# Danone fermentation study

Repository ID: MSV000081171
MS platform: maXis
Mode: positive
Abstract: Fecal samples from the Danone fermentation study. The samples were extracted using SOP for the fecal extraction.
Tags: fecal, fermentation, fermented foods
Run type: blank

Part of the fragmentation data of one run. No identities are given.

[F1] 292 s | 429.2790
mass, Intensity
138.9316, 923
158.9541, 954
179.0119, 800
192.8942, 923
227.1376, 862
328.9379, 923
386.0182, 954
390.9028, 1016
406.0249, 831
429.2837, 9999

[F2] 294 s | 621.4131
mass, Intensity
162.9630, 635
212.9138, 907
226.8752, 748
267.9410, 726
289.1099, 680
347.9661, 816
414.9681, 862
428.8206, 657
594.9604, 816
621.4189, 9999

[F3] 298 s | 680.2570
mass, Intensity
265.0154, 284
337.0122, 268
337.1024, 4233
338.1039, 1105
338.9035, 309
365.1342, 9999
366.1418, 1974
526.2355, 268
536.8672, 244
631.0239, 252

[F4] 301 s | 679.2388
mass, Intensity
273.7993, 310
337.1059, 5366
338.0267, 402
338.1058, 1792
341.2367, 360
365.1341, 9999
366.1384, 2746
367.1433, 419
390.8501, 352
506.9666, 343

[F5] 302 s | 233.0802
mass, Intensity
105.0291, 9786
154.9399, 4467
163.0789, 7234
172.0814, 6382
178.9980, 9147
197.0125, 9999
203.1166, 5106
211.9390, 4680
212.9870, 3404

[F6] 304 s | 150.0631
mass, Intensity
104.0090, 945
105.0319, 9999
150.0628, 6255

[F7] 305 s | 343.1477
mass, Intensity
105.0323, 3913
106.0377, 392
135.1152, 291
149.0568, 381
163.0749, 9999
164.0792, 2085
222.8510, 291
240.2290, 336
341.2036, 325
343.1462, 325

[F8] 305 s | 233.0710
mass, Intensity
105.0306, 9999
159.1188, 5254
179.0042, 7629
188.9543, 4576
197.0126, 5595
198.0137, 5932
209.9636, 4749
215.0159, 6951
218.0691, 5595
219.9204, 5427

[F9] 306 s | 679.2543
mass, Intensity
337.1045, 5663
338.1065, 2225
339.1303, 359
340.8569, 525
365.0840, 447
365.1355, 9999
366.1405, 3488
367.1432, 534
369.2180, 408
606.7610, 359

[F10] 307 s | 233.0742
mass, Intensity
105.0324, 1330
180.0144, 433
193.0656, 314
197.0161, 444
199.8764, 325
209.0671, 1061
215.0042, 325
215.0258, 346
218.9135, 433
233.0768, 9999

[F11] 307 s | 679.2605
mass, Intensity
124.0852, 346
306.8919, 228
337.0109, 228
337.1068, 3589
338.1106, 1349
365.1374, 9999
366.1351, 1216
438.7926, 236
470.9235, 265
629.9905, 251

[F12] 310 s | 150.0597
mass, Intensity
95.0482, 1500
105.0319, 5144
146.0266, 1715
150.0614, 9999

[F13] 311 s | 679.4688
mass, Intensity
337.1058, 7348
338.1100, 1559
339.0306, 333
339.1087, 560
365.1346, 9999
366.1384, 2644
511.0295, 307
551.6499, 298
625.0443, 377
679.4626, 2722

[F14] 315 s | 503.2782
mass, Intensity
174.0090, 859
262.9619, 1065
335.1926, 928
348.9750, 1100
379.1101, 1065
387.0165, 859
438.0682, 1168
460.4951, 859
475.0347, 997
503.2817, 9999

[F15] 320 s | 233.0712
mass, Intensity
105.0340, 663
130.9984, 769
149.9417, 875
155.0014, 557
160.9917, 1538
179.0044, 849
186.9297, 557
215.0251, 610
228.9105, 1034
233.0729, 9999

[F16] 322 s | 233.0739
mass, Intensity
85.1018, 542
98.9830, 474
140.9202, 496
154.9401, 564
179.0055, 767
188.9211, 835
214.9990, 700
217.1647, 745
229.9893, 429
233.0767, 9999

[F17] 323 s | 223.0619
mass, Intensity
105.0335, 5000
148.9221, 4877
169.0374, 4631
169.9440, 3778
177.9729, 3658
178.9529, 3048
178.9949, 2925
207.0312, 6706
209.0086, 9999
215.0327, 4509

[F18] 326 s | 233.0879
mass, Intensity
105.0268, 9999
151.0693, 6664
154.0825, 6219
161.0940, 5110
179.0012, 5998
197.0155, 7997
198.9698, 7776
198.9970, 4665
204.0228, 7997
215.0144, 4444

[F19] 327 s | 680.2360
mass, Intensity
265.8675, 343
337.1031, 7353
338.1081, 1074
365.1364, 9999
366.0623, 366
366.1400, 3401
367.1520, 432
368.9625, 310
482.6968, 366
537.8704, 321

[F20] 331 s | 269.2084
mass, Intensity
105.0312, 422
123.1151, 578
136.9336, 511
149.0121, 422
184.9903, 622
221.9449, 800
245.9794, 600
250.1287, 711
265.9210, 689
269.2079, 9999

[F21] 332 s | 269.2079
mass, Intensity
188.0300, 892
199.0483, 1169
207.0491, 1077
208.9727, 707
219.1144, 954
246.9863, 677
247.0989, 707
248.9943, 954
251.1972, 892
269.2109, 9999

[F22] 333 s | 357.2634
mass, Intensity
83.0864, 1063
105.0311, 843
163.0759, 1282
197.0239, 781
231.9639, 594
246.9213, 594
274.8982, 843
297.0159, 594
355.2831, 1594
357.2607, 9999

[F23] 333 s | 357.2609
mass, Intensity
107.0855, 477
131.9673, 341
149.0519, 318
163.0766, 2395
287.0993, 341
297.0715, 341
313.0638, 329
355.2483, 374
355.2861, 692
357.2607, 9999

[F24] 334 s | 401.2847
mass, Intensity
149.0556, 1683
240.2693, 1134
242.2839, 1065
283.2542, 1065
297.0254, 1134
306.8575, 1237
355.0131, 1065
367.0116, 1134
399.3123, 1581
401.2853, 9999

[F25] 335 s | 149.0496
mass, Intensity
77.0359, 1346
80.9878, 1475
95.0622, 1859
105.0324, 9999
106.0385, 1346
124.9915, 1987

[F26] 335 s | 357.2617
mass, Intensity
76.0401, 487
163.0750, 1742
251.2001, 361
300.9473, 392
312.8700, 487
321.1888, 392
327.1816, 392
340.2780, 612
355.2851, 1099
357.2604, 9999

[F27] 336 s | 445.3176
mass, Intensity
85.0977, 822
274.9274, 795
324.8488, 795
337.1053, 931
347.8404, 712
374.4324, 767
394.8829, 850
403.8631, 767
407.0496, 876
445.3128, 9999

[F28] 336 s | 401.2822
mass, Intensity
163.0936, 819
176.8919, 1058
210.0387, 1126
215.0276, 853
233.0800, 922
268.9095, 1262
283.2723, 1809
321.9588, 1229
382.9482, 887
401.2872, 9999

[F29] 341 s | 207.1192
mass, Intensity
105.0318, 1841
115.0559, 1389
125.0861, 868
125.9869, 695
135.0934, 695
148.0863, 2221
165.1142, 2707
179.9973, 729
200.9869, 1007
207.1209, 9999

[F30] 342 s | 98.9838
mass, Intensity
96.0079, 663
98.9837, 9999

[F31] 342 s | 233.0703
mass, Intensity
98.9865, 5969
105.0487, 5969
154.9437, 3685
164.0754, 5088
178.9870, 4211
193.0183, 3861
200.0584, 3861
209.0615, 9999
211.9876, 4211
215.0216, 4387

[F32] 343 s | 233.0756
mass, Intensity
105.0319, 7718
172.0745, 3684
179.0022, 9999
190.9250, 3859
196.0156, 5437
208.8873, 3157
211.9381, 5437
212.0036, 3859
215.0341, 6140
218.0682, 4208

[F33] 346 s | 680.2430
mass, Intensity
209.0242, 292
243.0977, 413
318.9872, 312
337.1033, 3418
338.1017, 867
339.1013, 443
365.1354, 9999
366.1386, 2671
367.1366, 474
451.0336, 474

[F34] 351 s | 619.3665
mass, Intensity
87.0421, 1485
93.0714, 891
98.9894, 1056
233.0577, 891
257.0945, 924
285.8335, 1221
330.9194, 891
425.0765, 1089
452.0440, 891
619.3690, 9999

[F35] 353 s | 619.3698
mass, Intensity
215.0271, 803
215.0470, 776
290.8619, 886
338.1225, 1025
451.9860, 886
519.0908, 886
573.9891, 1025
582.9449, 969
584.5244, 776
619.3649, 9999

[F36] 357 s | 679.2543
mass, Intensity
298.1157, 291
337.1035, 4338
338.1148, 1134
342.8621, 302
363.8581, 614
365.1350, 9999
366.1436, 1987
366.3490, 323
366.9821, 312
543.1641, 333

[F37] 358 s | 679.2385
mass, Intensity
337.1049, 4460
338.1056, 1031
365.0879, 481
365.1367, 9999
366.0948, 305
366.1381, 2289
482.7845, 363
615.7817, 354
626.4982, 295
631.2092, 413

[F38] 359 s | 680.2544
mass, Intensity
132.9812, 294
133.0605, 247
337.1026, 3972
338.1132, 1492
339.1165, 309
365.0740, 286
365.1348, 9999
366.1408, 2712
384.2768, 247
394.1768, 232

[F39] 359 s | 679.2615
mass, Intensity
149.0564, 295
337.1049, 5912
338.1023, 965
339.1023, 600
365.0775, 579
365.1363, 9999
366.1391, 2795
367.1382, 335
392.8366, 325
468.0122, 295

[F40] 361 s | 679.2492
mass, Intensity
176.7982, 406
212.0677, 331
254.9055, 363
337.1061, 4978
338.1057, 2232
361.0909, 352
365.1346, 9999
366.1361, 2403
372.1451, 384
476.0094, 331

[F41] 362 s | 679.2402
mass, Intensity
193.9588, 273
337.1033, 3471
338.1038, 606
339.1063, 273
351.1750, 290
365.0719, 486
365.1375, 9999
366.1410, 2023
367.1345, 554
443.8009, 427

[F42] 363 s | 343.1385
mass, Intensity
105.0324, 1853
160.9845, 366
163.0740, 9999
164.0831, 1266
164.9315, 277
165.1641, 344
236.9556, 488
242.1388, 322
283.2549, 300
322.0131, 300

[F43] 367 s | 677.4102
mass, Intensity
163.0814, 441
164.9306, 388
337.0498, 535
337.1048, 5888
365.1360, 9999
366.1370, 2519
366.2721, 388
386.3646, 378
498.0954, 451
677.4060, 2445

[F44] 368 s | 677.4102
mass, Intensity
149.0625, 356
211.0043, 369
218.9116, 332
337.1044, 4028
365.0609, 503
365.1371, 9999
366.1424, 1044
631.4005, 528
637.8685, 467
677.4070, 4963

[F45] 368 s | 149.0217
mass, Intensity
105.0322, 9999
106.0325, 1603
121.0333, 2213
149.0240, 9922

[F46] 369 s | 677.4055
mass, Intensity
195.1429, 420
260.8888, 434
337.1077, 5063
365.0978, 434
365.1382, 9999
366.1392, 2416
419.9906, 380
631.4263, 420
632.4055, 679
677.4070, 3798

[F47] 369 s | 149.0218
mass, Intensity
90.9551, 1138
95.0478, 931
105.0316, 5344
122.0415, 586
136.9345, 931
140.9433, 552
149.0228, 9999

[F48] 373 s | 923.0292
mass, Intensity
229.9237, 1567
247.9324, 3428
248.9145, 1558
250.9109, 1432
319.9316, 1439
321.9293, 3578
453.9467, 2267
677.9773, 4660
789.9897, 9999
790.9886, 2099

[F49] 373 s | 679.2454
mass, Intensity
233.0779, 265
337.1026, 4541
338.0917, 335
365.0922, 592
365.1339, 9999
366.1384, 2064
445.9168, 405
539.9982, 358
639.6320, 304
677.4149, 1090

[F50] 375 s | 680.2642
mass, Intensity
337.1044, 4729
338.1150, 972
365.0281, 421
365.1367, 9999
366.1401, 2335
383.4655, 411
429.1543, 301
543.8787, 321
677.4098, 621
678.4171, 381

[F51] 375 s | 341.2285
mass, Intensity
96.0860, 592
105.0321, 2142
106.0367, 1061
142.9476, 592
163.0735, 9999
164.0767, 1346
301.0550, 531
339.1087, 1734
339.3270, 714
341.2308, 2204

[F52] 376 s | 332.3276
mass, Intensity
91.0537, 889
149.0580, 9999
151.0921, 496
241.2689, 394
267.0196, 364
285.2160, 364
311.8006, 510
328.9881, 379
330.3361, 379
332.3314, 3645

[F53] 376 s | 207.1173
mass, Intensity
83.0602, 632
105.0325, 804
124.0829, 632
148.0873, 2328
149.0975, 890
165.1128, 9999
166.0974, 1265
166.1194, 948
172.9535, 661

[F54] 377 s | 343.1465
mass, Intensity
105.0334, 2890
106.0365, 464
142.9546, 510
163.0741, 9999
164.0780, 1870
178.9999, 464
190.9660, 633
285.0710, 464
295.0355, 402
341.2329, 1082

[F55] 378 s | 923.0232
mass, Intensity
245.9385, 870
247.9297, 956
250.9094, 860
321.9273, 1191
453.9499, 1177
565.9602, 1946
657.9775, 754
677.9742, 2916
789.9896, 5600
923.0123, 9999

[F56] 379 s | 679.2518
mass, Intensity
337.0426, 401
337.1071, 6000
338.1046, 535
339.1133, 571
365.1352, 9999
366.1012, 583
366.1418, 2406
367.1243, 377
595.1771, 401
677.3959, 680

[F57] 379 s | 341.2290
mass, Intensity
105.0320, 3127
121.0844, 637
123.0548, 491
163.0754, 9999
189.8189, 582
251.0199, 527
264.9272, 545
331.2169, 727
339.1036, 1545
341.2255, 1582

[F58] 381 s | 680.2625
mass, Intensity
337.0520, 464
337.1021, 4006
338.1117, 1183
339.1270, 284
365.1351, 9999
366.1058, 350
366.1391, 1771
367.1442, 407
385.1133, 322
678.4550, 322

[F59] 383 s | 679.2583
mass, Intensity
268.0451, 372
337.1011, 4223
338.1055, 1543
342.1556, 383
365.1365, 9999
366.0519, 319
366.1454, 1670
367.1324, 681
483.3205, 341
663.1681, 404

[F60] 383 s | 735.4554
mass, Intensity
175.1369, 847
178.9018, 683
318.9090, 820
337.1016, 1175
347.0297, 683
362.3203, 956
366.1483, 956
468.4266, 738
486.5372, 710
735.4529, 9999

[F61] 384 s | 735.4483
mass, Intensity
87.0441, 967
167.0570, 638
365.1236, 503
451.0640, 638
480.0676, 657
506.9955, 890
669.7333, 1393
689.4204, 696
733.4115, 677
735.4481, 9999

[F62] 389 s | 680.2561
mass, Intensity
172.9541, 428
222.0895, 391
243.0929, 335
318.8653, 279
337.1042, 5615
338.1095, 810
352.9574, 270
365.1346, 9999
366.1400, 1825
367.1406, 419

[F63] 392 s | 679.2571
mass, Intensity
105.0344, 279
337.0724, 499
337.1046, 4548
338.1074, 1208
365.0698, 372
365.1347, 9999
366.1409, 2619
615.1540, 287
631.4106, 321
677.4188, 532

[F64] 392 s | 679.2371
mass, Intensity
236.8683, 358
337.0536, 486
337.1042, 4091
338.1068, 1302
347.1850, 358
361.2659, 294
365.1350, 9999
366.1386, 2477
376.8495, 431
497.0607, 348

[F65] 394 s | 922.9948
mass, Intensity
247.9328, 3351
250.9098, 1371
319.9327, 1317
321.9271, 2604
453.9492, 1572
545.9577, 1641
565.9604, 3174
677.9738, 5077
789.9886, 9999
790.9937, 2018

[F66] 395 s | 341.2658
mass, Intensity
95.0834, 276
105.0298, 1174
154.9464, 470
163.0751, 9999
164.0782, 387
247.9732, 290
292.8960, 401
339.1082, 1188
339.3439, 290

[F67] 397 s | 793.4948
mass, Intensity
87.0432, 1122
229.0777, 561
443.7437, 561
699.7991, 527
747.4848, 748
789.5629, 629
790.5413, 544
791.2556, 612
791.5682, 748
793.4924, 9999

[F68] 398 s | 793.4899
mass, Intensity
87.0435, 1083
254.2835, 578
337.0988, 794
382.8554, 614
386.7836, 596
475.2632, 668
487.2766, 632
747.4871, 1065
748.4916, 830
793.4910, 9999

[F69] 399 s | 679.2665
mass, Intensity
313.7754, 574
337.1028, 5947
338.1110, 1599
365.1353, 9999
365.2428, 518
366.1386, 3108
367.1378, 439
380.0782, 372
677.4116, 383
677.4406, 383

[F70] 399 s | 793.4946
mass, Intensity
89.0467, 626
120.0799, 669
187.1474, 799
217.1312, 950
337.1095, 605
448.7853, 734
526.6547, 713
605.5412, 994
747.4772, 1037
793.4934, 9999

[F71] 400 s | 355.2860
mass, Intensity
77.0022, 3206
105.0331, 3590
205.9174, 3974
312.0039, 3590
313.3031, 3462
318.8277, 4487
325.3361, 3846
331.3067, 9999
334.7658, 3590
352.3068, 3334

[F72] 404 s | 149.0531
mass, Intensity
77.0386, 825
105.0316, 9999
133.0743, 759

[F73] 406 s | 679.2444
mass, Intensity
134.0598, 253
262.9158, 298
270.0136, 298
337.1056, 5073
337.8901, 262
338.1049, 596
339.1113, 415
365.1360, 9999
366.1387, 1462
677.4702, 253

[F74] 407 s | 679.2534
mass, Intensity
233.0883, 312
262.9831, 353
337.1052, 7504
338.1130, 1496
365.0643, 405
365.1351, 9999
366.1385, 2693
367.0654, 416
367.1329, 416
677.5062, 333

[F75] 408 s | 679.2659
mass, Intensity
164.9288, 574
337.1039, 7128
338.1109, 957
365.0449, 526
365.1002, 1160
365.1365, 9999
366.1362, 2776
395.1947, 371
677.3989, 383
677.4263, 502

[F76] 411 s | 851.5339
mass, Intensity
543.3875, 719
596.8375, 671
748.5015, 527
805.5212, 991
807.9985, 2636
809.0013, 942
847.5590, 559
848.6723, 703
850.0026, 719
851.5311, 9999

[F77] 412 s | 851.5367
mass, Intensity
227.9292, 683
244.9338, 683
352.2665, 683
478.8119, 642
501.0190, 642
759.5432, 683
805.5234, 1490
806.5410, 952
808.0015, 3767
851.5339, 9999

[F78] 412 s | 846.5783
mass, Intensity
87.0421, 5952
197.1183, 3359
203.1287, 2824
245.9377, 3740
292.9204, 2824
453.9701, 2824
804.9485, 2900
805.5231, 4199
807.9896, 9999
846.5881, 6718

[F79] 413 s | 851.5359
mass, Intensity
175.9874, 551
401.2263, 464
747.4572, 479
748.4835, 479
806.5502, 886
808.0013, 2873
809.0247, 435
847.5668, 493
848.5916, 508
851.5342, 9999

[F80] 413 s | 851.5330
mass, Intensity
485.1657, 799
576.2086, 937
805.5201, 854
806.5295, 1598
807.9936, 9999
808.9903, 1240
847.5835, 1074
848.5871, 1515
849.6032, 1212
851.5334, 8100

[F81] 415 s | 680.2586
mass, Intensity
337.1030, 4099
338.1080, 1590
365.0753, 482
365.1362, 9999
366.1362, 1832
367.1401, 530
583.2283, 366
677.4266, 637
678.3916, 646
678.4492, 347

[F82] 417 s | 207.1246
mass, Intensity
84.0619, 781
124.0893, 1341
125.0733, 1561
125.9873, 1122
149.0884, 732
165.1113, 2195
166.0956, 2463
166.1141, 1756
199.0172, 561
207.1216, 9999

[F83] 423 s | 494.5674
mass, Intensity
87.0469, 844
89.0580, 584
154.9338, 541
190.1160, 541
211.0842, 649
242.2849, 476
270.0824, 519
358.8258, 714
475.4126, 671
494.5679, 9999

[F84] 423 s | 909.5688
mass, Intensity
87.0430, 2812
198.1179, 1356
201.0190, 1084
206.1289, 1051
262.9068, 1119
321.2758, 1288
406.8058, 983
863.5687, 983
905.6273, 1559
909.5728, 9999

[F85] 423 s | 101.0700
mass, Intensity
97.0209, 1015
98.0062, 776
101.0681, 9999

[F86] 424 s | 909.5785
mass, Intensity
87.0423, 487
262.9151, 548
319.8007, 487
518.7856, 487
863.5340, 572
863.5855, 487
864.5835, 487
905.6120, 499
907.6685, 487
909.5782, 9999

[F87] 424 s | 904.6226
mass, Intensity
87.0411, 9120
261.1664, 3601
289.0226, 2080
457.1659, 1999
459.1736, 2240
566.7071, 1999
802.5226, 2240
862.0065, 2080
864.5773, 2561
904.6182, 9999

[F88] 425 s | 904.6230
mass, Intensity
87.0412, 7079
117.9659, 2610
256.9095, 2422
261.1743, 1677
297.9600, 2236
556.0331, 1615
619.3494, 1677
805.0406, 1925
863.5595, 4472
904.6188, 9999

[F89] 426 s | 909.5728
mass, Intensity
98.9828, 343
267.1559, 330
327.2141, 355
457.0737, 404
498.7670, 343
863.5681, 539
865.5636, 612
905.6322, 1003
906.6405, 416
909.5773, 9999

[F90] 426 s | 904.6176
mass, Intensity
87.0418, 9066
188.9882, 2541
249.9104, 2541
337.1055, 2881
552.9268, 2712
554.7799, 2541
644.7269, 2712
708.4326, 2457
863.5737, 4746
904.6163, 9999

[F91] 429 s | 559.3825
mass, Intensity
164.9329, 1612
233.1702, 774
240.8672, 774
242.2907, 1838
332.3830, 1097
337.1050, 1194
402.9929, 1032
463.1177, 839
520.7778, 1194
559.3835, 9999

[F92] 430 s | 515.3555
mass, Intensity
190.0491, 599
221.0261, 599
239.0543, 599
262.9081, 580
337.0956, 1030
358.2554, 599
388.7969, 712
512.4713, 880
512.5035, 936
515.3549, 9999

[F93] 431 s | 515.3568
mass, Intensity
158.9463, 499
315.1617, 727
337.0975, 1039
349.0036, 499
394.2402, 540
416.0464, 540
421.0635, 665
455.3073, 1122
513.5175, 665
515.3556, 9999

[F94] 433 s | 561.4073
mass, Intensity
117.0893, 3610
124.0052, 1042
137.0994, 1111
175.1329, 2605
197.1522, 1042
310.3121, 1423
558.7624, 868
559.3795, 9999
559.5550, 1111
561.4054, 1146

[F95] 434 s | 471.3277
mass, Intensity
142.9394, 488
149.0517, 651
241.1482, 691
251.0305, 508
357.0870, 589
363.1714, 813
379.3145, 508
390.7837, 630
469.2846, 1057
471.3264, 9999

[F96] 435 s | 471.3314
mass, Intensity
117.0887, 730
141.1489, 1016
189.1069, 730
313.0666, 1079
316.8492, 762
317.9675, 857
369.1524, 1016
419.2258, 1142
469.3570, 793
471.3263, 9999

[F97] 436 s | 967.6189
mass, Intensity
87.0437, 1418
145.0760, 676
371.2474, 563
373.2293, 788
408.7473, 586
502.0005, 608
549.1885, 563
742.9427, 653
921.6127, 946
967.6159, 9999

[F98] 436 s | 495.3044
mass, Intensity
87.0426, 3116
283.1433, 3376
283.1670, 6752
299.8214, 3635
331.2651, 3247
395.0259, 4416
398.8434, 4545
419.2234, 3376
476.3060, 3376
495.3107, 9999

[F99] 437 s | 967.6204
mass, Intensity
88.0468, 521
99.0832, 506
371.1655, 490
415.2264, 584
531.3130, 648
875.6162, 490
921.6094, 1138
921.6754, 537
922.6220, 790
967.6112, 9999

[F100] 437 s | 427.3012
mass, Intensity
169.1564, 1040
261.0953, 773
269.1395, 586
270.7207, 586
329.2130, 586
334.1739, 693
365.1602, 640
425.2738, 880
425.3393, 560
427.2990, 9999

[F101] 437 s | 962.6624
mass, Intensity
87.0427, 9999
162.0484, 3359
273.0772, 2612
420.8396, 2239
592.5510, 2387
902.5658, 2536
906.9714, 2239
921.5972, 2761
922.6243, 4775
962.6638, 6342

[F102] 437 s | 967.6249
mass, Intensity
87.0430, 948
365.1300, 489
402.8508, 323
449.0116, 323
621.8857, 302
921.5471, 333
922.6205, 583
963.6699, 1282
964.6755, 417
967.6165, 9999

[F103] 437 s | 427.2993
mass, Intensity
198.8486, 919
248.0783, 784
333.0710, 973
359.2669, 865
410.9515, 702
411.2617, 1297
424.7663, 730
425.2894, 2756
425.3571, 1054
427.3029, 9999

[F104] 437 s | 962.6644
mass, Intensity
87.0436, 7377
161.0720, 3979
173.9740, 3010
178.9855, 3108
203.1421, 3591
297.0429, 2524
531.1138, 3496
922.6270, 4077
960.1592, 3300
962.6767, 9999

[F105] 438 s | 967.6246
mass, Intensity
87.0430, 1372
175.1379, 835
203.1257, 1293
478.7278, 537
681.6907, 537
921.6075, 1272
922.5880, 517
963.6901, 517
964.6611, 696
967.6211, 9999

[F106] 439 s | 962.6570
mass, Intensity
87.0430, 9999
184.0693, 1463
203.1222, 3720
288.8666, 2683
336.8416, 1525
382.8589, 1889
386.1805, 1586
648.4446, 1708
921.6075, 2805
962.6554, 5732

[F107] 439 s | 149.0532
mass, Intensity
105.0322, 9999
106.0362, 3067

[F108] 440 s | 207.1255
mass, Intensity
83.0572, 610
124.0883, 530
148.0885, 5966
165.0859, 504
165.1137, 4536
166.0898, 955
207.1233, 9999

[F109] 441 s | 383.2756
mass, Intensity
135.1138, 633
153.0232, 458
164.9274, 1528
190.1569, 590
192.0533, 458
266.8731, 721
282.2809, 458
284.8838, 590
381.1280, 480
383.2759, 9999

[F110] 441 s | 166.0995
mass, Intensity
80.9453, 774
124.0578, 544
124.0875, 9999
125.0354, 544
125.0640, 544
134.9000, 630
166.0972, 6591

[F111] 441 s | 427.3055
mass, Intensity
142.9533, 419
164.9263, 565
185.0553, 387
240.2227, 435
262.0988, 403
371.1539, 597
425.2845, 419
425.3653, 516
425.5238, 484
427.3025, 9999

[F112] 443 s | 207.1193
mass, Intensity
83.0577, 833
124.0860, 1723
125.0661, 460
142.0027, 1092
148.0664, 690
148.0849, 2844
150.0630, 632
165.1131, 6376
166.0948, 1466
207.1220, 9999

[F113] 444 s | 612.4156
mass, Intensity
111.1143, 892
128.9515, 814
155.0095, 761
215.1422, 1627
244.1738, 1076
519.2576, 840
601.4077, 1444
601.4451, 840
610.6080, 1233
612.4135, 9999

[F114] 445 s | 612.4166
mass, Intensity
117.0896, 1163
118.0957, 625
175.1325, 1562
186.1307, 1372
337.1028, 1233
338.1039, 729
585.4983, 642
601.4140, 677
610.4371, 625
612.4176, 9999

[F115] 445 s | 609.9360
mass, Intensity
95.0837, 2827
117.0910, 9999
186.1177, 4455
215.1466, 2934
251.8095, 3261
273.7004, 3479
284.2821, 3586
586.9593, 3479
602.9373, 3586
609.9355, 4021

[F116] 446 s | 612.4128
mass, Intensity
117.0862, 912
158.9563, 1158
175.1299, 947
310.8629, 1123
337.1036, 1158
415.0329, 1123
598.4614, 912
601.4300, 1894
610.4420, 1263
612.4173, 9999

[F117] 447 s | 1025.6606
mass, Intensity
203.0505, 520
212.1543, 538
282.0967, 520
939.5914, 573
979.6368, 609
1021.6501, 538
1021.7086, 842
1022.6223, 591
1022.7349, 1093
1025.6604, 9999

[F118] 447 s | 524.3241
mass, Intensity
87.0435, 1027
98.9873, 461
123.0697, 545
145.0912, 796
227.1100, 524
231.1216, 545
241.1877, 671
332.1013, 587
522.5948, 9999
524.3239, 6811
